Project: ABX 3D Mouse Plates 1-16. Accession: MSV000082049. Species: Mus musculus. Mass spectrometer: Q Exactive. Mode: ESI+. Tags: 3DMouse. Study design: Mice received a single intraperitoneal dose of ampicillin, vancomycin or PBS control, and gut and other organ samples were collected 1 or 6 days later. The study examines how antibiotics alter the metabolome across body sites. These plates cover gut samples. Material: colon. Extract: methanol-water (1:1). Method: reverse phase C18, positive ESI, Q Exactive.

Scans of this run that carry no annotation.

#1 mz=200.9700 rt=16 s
m/z 70.0655 (3.8), 84.0809 (2.6), 84.9599 (30.3), 102.9704 (6.2), 116.9883 (1.2), 120.9811 (1.3), 134.9991 (23.2), 136.0005 (1.3), 144.9834 (1.3), 153.0101 (11.2), 162.9941 (26.4), 163.9950 (1.3), 172.9780 (7.4), 184.0459 (1.3), 190.9890 (100.0), 191.9898 (12.1), 200.9731 (17.9).

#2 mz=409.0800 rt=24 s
m/z 71.0686 (2.2), 74.9975 (1.9), 78.0811 (2.1), 86.0966 (3.2), 104.1071 (28.7), 109.0288 (4.8), 137.0459 (3.7), 185.0385 (14.3), 199.0716 (14.2), 199.9897 (3.2), 231.0437 (100.0), 232.0471 (3.4), 236.2261 (2.7), 256.7421 (2.7), 263.9779 (5.7), 310.9656 (5.6), 352.9740 (2.7).

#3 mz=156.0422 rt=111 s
m/z 56.9653 (1.9), 66.9485 (1.6), 69.9943 (1.6), 70.9582 (8.4), 72.9375 (24.7), 74.0968 (19.0), 88.9682 (2.0), 90.9479 (11.9), 108.9581 (2.5), 111.9844 (4.3), 113.9639 (27.8), 115.9644 (2.7), 130.0630 (11.6), 131.9745 (19.2), 132.9586 (26.5), 133.9756 (2.3), 140.9516 (1.8), 148.9963 (1.7), 150.9692 (30.9), 156.0424 (100.0).

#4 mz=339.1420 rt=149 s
m/z 52.9354 (5.0), 61.8853 (5.3), 70.0655 (14.1), 84.0809 (7.5), 129.1018 (9.2), 275.8265 (7.6), 295.1154 (14.6), 339.1418 (100.0).

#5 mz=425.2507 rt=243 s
m/z 84.0805 (1.2), 280.0999 (35.2), 282.1155 (5.4), 320.3737 (1.3), 408.1606 (2.3), 413.7757 (1.4), 425.2520 (100.0).

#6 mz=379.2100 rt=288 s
m/z 98.0444 (1.7), 104.9754 (1.6), 109.0644 (1.5), 109.8670 (1.6), 361.1985 (1.7), 379.2085 (100.0).

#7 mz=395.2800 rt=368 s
m/z 64.9569 (1.3), 72.2347 (1.5), 291.6685 (1.9), 395.2766 (100.0).

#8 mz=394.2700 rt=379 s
m/z 57.0703 (2.2), 79.9783 (1.7), 98.9840 (2.9), 155.0102 (10.0), 184.0737 (2.4), 191.1775 (2.2), 194.9497 (2.1), 394.2647 (100.0).

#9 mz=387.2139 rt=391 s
m/z 80.9874 (3.9), 95.0855 (5.4), 181.0473 (23.9), 184.1882 (3.7), 197.0806 (4.7), 259.1300 (6.5), 387.2114 (100.0).

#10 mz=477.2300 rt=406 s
m/z 86.0967 (15.2), 90.0879 (6.0), 136.9314 (8.2), 154.9416 (45.8), 172.9523 (83.8), 190.9626 (15.2), 210.9682 (65.2), 228.9785 (58.9), 337.2746 (14.0), 421.2033 (10.5), 477.2303 (100.0).

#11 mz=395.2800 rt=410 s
m/z 52.0404 (4.6), 395.2774 (100.0).

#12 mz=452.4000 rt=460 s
m/z 89.0599 (100.0), 133.0860 (62.5), 169.0272 (8.6), 239.1492 (57.5).

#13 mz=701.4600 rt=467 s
m/z 86.0965 (24.9), 119.1624 (6.4), 146.9816 (11.4), 184.0736 (100.0), 185.0756 (6.5), 225.8073 (7.3), 358.1445 (6.5), 518.3904 (9.0), 629.3701 (7.4).

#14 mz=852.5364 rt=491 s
m/z 71.0732 (9.2), 86.0967 (100.0), 124.9999 (6.5), 146.9821 (31.7), 184.0735 (85.0), 229.9067 (6.3), 239.8529 (6.9), 344.9385 (6.4), 415.8091 (6.3), 496.7012 (6.8), 647.4947 (7.1), 669.4731 (48.9), 780.4050 (7.3).

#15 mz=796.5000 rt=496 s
m/z 57.0703 (3.8), 86.0966 (57.6), 121.9700 (4.0), 127.8514 (3.6), 137.9955 (4.3), 146.9819 (26.8), 184.0737 (100.0), 210.8057 (4.5), 268.8208 (4.9), 277.3351 (4.1), 430.8012 (4.3), 548.3629 (4.2), 613.4471 (20.5).

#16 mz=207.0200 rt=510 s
m/z 62.9615 (1.5), 113.9641 (3.6), 115.0949 (1.5), 115.9642 (100.0), 116.0530 (3.8), 116.9609 (1.9), 116.9724 (6.1), 133.9747 (36.2), 140.1604 (1.7), 156.9913 (2.1), 165.1140 (3.3), 165.9913 (8.2), 184.0013 (14.3).

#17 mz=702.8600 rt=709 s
m/z 90.9767 (46.3), 158.9643 (55.4), 226.9518 (100.0), 294.9389 (4.2), 362.9262 (12.2), 430.9150 (1.2).

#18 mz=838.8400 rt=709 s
m/z 72.9135 (1.0), 87.8641 (1.1), 90.9767 (40.3), 139.1579 (1.4), 158.9642 (54.6), 184.0722 (1.4), 226.9518 (100.0), 294.9387 (4.9), 362.9271 (15.6), 430.9142 (10.2), 448.8290 (1.5).

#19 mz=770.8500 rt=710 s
m/z 59.9654 (1.9), 90.9767 (47.7), 121.8639 (2.2), 158.9644 (58.2), 184.0732 (2.8), 226.9519 (100.0), 270.2843 (2.5), 300.9942 (2.3), 362.9259 (20.6), 430.9135 (4.3).

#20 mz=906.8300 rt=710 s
m/z 90.9769 (43.9), 158.9642 (41.0), 209.1907 (4.1), 226.9518 (100.0), 362.9277 (17.1), 430.9139 (9.2), 766.4609 (4.7), 775.4077 (5.2).

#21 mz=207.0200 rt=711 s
m/z 84.9460 (1.4), 102.9564 (1.1), 113.9638 (1.6), 115.9642 (100.0), 116.9619 (1.4), 116.9720 (5.8), 133.9747 (32.6), 134.9716 (1.4), 138.9801 (1.1), 142.9747 (1.3), 156.9906 (3.3), 165.1133 (1.6), 165.9911 (5.9), 184.0017 (10.0).
